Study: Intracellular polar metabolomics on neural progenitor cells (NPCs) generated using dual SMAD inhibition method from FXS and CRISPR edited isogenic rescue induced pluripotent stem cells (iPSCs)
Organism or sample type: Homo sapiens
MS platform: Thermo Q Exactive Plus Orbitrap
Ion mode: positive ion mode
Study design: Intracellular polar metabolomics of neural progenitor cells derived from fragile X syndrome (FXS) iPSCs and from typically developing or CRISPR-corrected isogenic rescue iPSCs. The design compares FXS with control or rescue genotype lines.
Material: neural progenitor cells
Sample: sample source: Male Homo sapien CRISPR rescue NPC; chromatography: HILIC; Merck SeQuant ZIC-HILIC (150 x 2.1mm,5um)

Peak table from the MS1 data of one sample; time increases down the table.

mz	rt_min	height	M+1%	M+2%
170.096	4.95	9.5e4	-	-
215.157	4.95	4.8e4	-	-
154.072	4.95	4.8e4	-	-
145.985	4.98	4.7e4	-	-
139.098	5.00	8.3e5	-	-
194.092	5.00	1.3e5	-	-
98.072	5.02	3.5e5	-	-
141.066	5.02	1.9e5	-	-
145.097	5.02	1.7e5	-	-
116.107	5.02	1.5e5	-	-
73.085	5.02	8.3e4	-	-
284.178	5.02	7.0e4	-	-
225.123	5.02	6.0e4	-	-
120.066	5.02	5.6e4	-	-
112.112	5.02	5.4e4	-	-
114.055	5.05	5.1e5	-	-
73.077	5.05	3.9e5	-	-
88.112	5.05	3.5e5	-	-
84.081	5.05	2.3e5	-	-
150.077	5.05	2.0e5	-	-
182.129	5.05	1.5e5	-	-
118.082	5.05	1.4e5	-	-
179.081	5.05	9.4e4	-	-
416.373	5.05	8.6e4	-	-
135.092	5.05	6.7e4	-	-
210.133	5.05	5.8e4	-	-
247.106	5.05	5.5e4	-	-
113.071	5.07	2.8e5	-	-
109.076	5.07	2.6e5	-	-
159.028	5.07	1.7e5	-	-
141.139	5.07	1.4e5	-	-
197.092	5.07	1.1e5	-	-
230.102	5.07	6.2e4	-	-
136.067	5.07	6.2e4	-	-
221.186	5.07	6.1e4	-	-
163.112	5.07	5.6e4	-	-
238.118	5.07	4.2e4	-	-
253.121	5.10	1.2e5	-	-
118.090	5.10	1.2e5	-	-
154.097	5.10	1.1e5	-	-
167.118	5.10	9.7e4	-	-
178.086	5.10	6.6e4	-	-
313.175	5.10	6.4e4	-	-
136.056	5.10	5.9e4	-	-
148.116	5.10	5.8e4	-	-
455.188	5.12	8.3e5	24	-
114.111	5.12	2.1e5	-	-
141.051	5.12	1.3e5	-	-
113.048	5.12	1.2e5	-	-
98.984	5.12	7.7e4	-	-
138.091	5.12	6.6e4	-	-
220.040	5.12	6.4e4	-	-
187.144	5.12	5.8e4	-	-
139.988	5.12	5.6e4	-	-
228.098	5.14	6.2e5	11	-
250.079	5.14	5.0e5	-	-
162.112	5.14	4.9e5	-	-
200.176	5.14	2.7e5	-	-
332.193	5.14	1.4e5	-	-
128.954	5.14	1.3e5	-	-
133.076	5.14	9.6e4	-	-
178.097	5.14	7.6e4	-	-
253.085	5.14	7.3e4	-	-
266.053	5.17	3.8e5	-	-
164.067	5.17	3.4e5	-	-
114.103	5.17	2.1e5	-	-
187.108	5.17	2.1e5	-	-
223.165	5.17	1.4e5	-	-
117.139	5.17	1.4e5	-	-
201.052	5.17	8.4e4	-	-
114.128	5.17	6.5e4	-	-
119.060	5.17	6.5e4	-	-
130.123	5.19	2.3e5	-	-
195.113	5.19	2.0e5	-	-
165.102	5.19	1.7e5	-	-
339.373	5.19	1.5e5	-	-
153.102	5.19	1.5e5	-	-
146.027	5.19	1.4e5	-	-
98.097	5.19	1.3e5	-	-
193.155	5.19	1.1e5	-	-
164.037	5.19	9.2e4	-	-
212.139	5.19	7.9e4	-	-
366.160	5.19	6.5e4	-	-
116.143	5.19	6.3e4	-	-
122.096	5.19	5.6e4	-	-
184.144	5.19	5.5e4	-	-
268.118	5.19	5.4e4	-	-
112.087	5.22	5.3e5	-	-
149.071	5.22	3.9e5	-	-
213.123	5.22	3.1e5	-	-
120.102	5.22	2.3e5	-	-
139.106	5.22	1.5e5	-	-
82.014	5.22	9.2e4	-	-
142.106	5.22	8.3e4	-	-
191.186	5.22	5.8e4	-	-
116.090	5.22	5.6e4	-	-
146.165	5.24	2.4e5	-	-
89.108	5.24	2.2e5	-	-
96.081	5.24	2.1e5	-	-
107.061	5.24	1.4e5	-	-
209.092	5.24	1.2e5	-	-
284.197	5.24	9.7e4	-	-
180.102	5.24	7.7e4	-	-
189.113	5.24	7.5e4	-	-
142.134	5.24	6.1e4	-	-
268.089	5.24	5.7e4	-	-
169.133	5.24	5.3e4	-	-
87.092	5.26	7.7e5	-	-
143.081	5.26	2.4e5	-	-
262.165	5.26	1.8e5	-	-
176.066	5.26	1.3e5	-	-
428.275	5.26	1.2e5	-	-
203.102	5.26	1.2e5	-	-
182.165	5.26	1.1e5	-	-
381.079	5.26	1.0e5	-	-
126.091	5.26	1.0e5	-	-
161.096	5.26	7.1e4	-	-
157.170	5.26	6.4e4	-	-
91.095	5.26	5.2e4	-	-
201.087	5.26	5.1e4	-	-
127.087	5.29	6.9e5	-	-
85.076	5.29	2.2e5	-	-
129.139	5.29	1.7e5	-	-
125.107	5.29	1.5e5	-	-
151.086	5.29	1.5e5	-	-
101.108	5.29	1.3e5	-	-
221.092	5.29	1.3e5	-	-
178.072	5.29	1.0e5	-	-
212.084	5.29	7.9e4	-	-
175.086	5.29	6.8e4	-	-
106.053	5.29	5.8e4	-	-
198.112	5.29	5.1e4	-	-
144.113	5.31	1.9e5	-	-
142.097	5.31	1.5e5	-	-
184.181	5.31	1.3e5	-	-
210.079	5.31	1.2e5	-	-
236.124	5.31	1.1e5	-	-
120.091	5.31	1.1e5	-	-
302.123	5.31	1.1e5	-	-
193.064	5.31	9.4e4	-	-
121.076	5.31	7.5e4	-	-
87.100	5.33	5.1e5	-	-
201.123	5.33	3.5e5	-	-
154.134	5.33	3.3e5	-	-
283.069	5.33	2.9e5	-	-
152.118	5.33	2.2e5	-	-
158.096	5.33	1.6e5	-	-
192.113	5.33	1.1e5	-	-
316.190	5.33	8.5e4	-	-
208.133	5.33	8.3e4	-	-
124.044	5.33	6.3e4	-	-
126.103	5.36	6.7e5	10	-
203.175	5.36	2.8e5	-	-
472.176	5.36	1.9e5	-	-
142.050	5.36	1.6e5	-	-
227.139	5.36	1.4e5	-	-
138.055	5.36	1.2e5	-	-
177.102	5.36	1.2e5	-	-
163.098	5.36	1.1e5	-	-
154.053	5.36	1.1e5	-	-
168.149	5.36	9.9e4	-	-
164.118	5.36	8.9e4	-	-
168.076	5.36	8.7e4	-	-
194.085	5.38	6.0e5	15	-
105.111	5.38	4.7e5	-	-
116.071	5.38	3.9e5	-	-
158.081	5.38	3.6e5	-	-
144.102	5.38	3.5e5	-	-
227.113	5.38	2.0e5	-	-
236.035	5.38	1.5e5	-	-
173.128	5.38	1.4e5	-	-
198.123	5.38	1.3e5	-	-
173.092	5.38	1.2e5	-	-
191.081	5.38	1.1e5	-	-
140.068	5.38	1.1e5	-	-
194.129	5.38	1.0e5	-	-
111.044	5.38	9.2e4	-	-
190.050	5.38	7.8e4	-	-
149.082	5.38	7.1e4	-	-
139.123	5.41	5.4e5	-	-
361.183	5.41	4.7e5	-	-
97.076	5.41	4.3e5	-	-
139.086	5.41	2.7e5	-	-
396.227	5.41	2.4e5	-	-
345.196	5.41	2.2e5	-	-
102.055	5.41	2.0e5	-	-
299.174	5.41	1.4e5	-	-
163.086	5.41	1.2e5	-	-
94.065	5.41	1.2e5	-	-
726.287	5.43	2.5e5	132	-
382.211	5.43	1.9e5	-	-
199.108	5.43	1.8e5	-	-
976.385	5.45	5.0e5	66	-
152.082	5.45	4.3e5	-	-
76.076	5.45	3.7e5	-	-
607.238	5.45	3.5e5	-	-
734.275	5.45	3.2e5	-	-
533.124	5.45	2.8e5	-	-
184.060	5.45	2.0e5	-	-
836.376	5.45	2.0e5	-	-
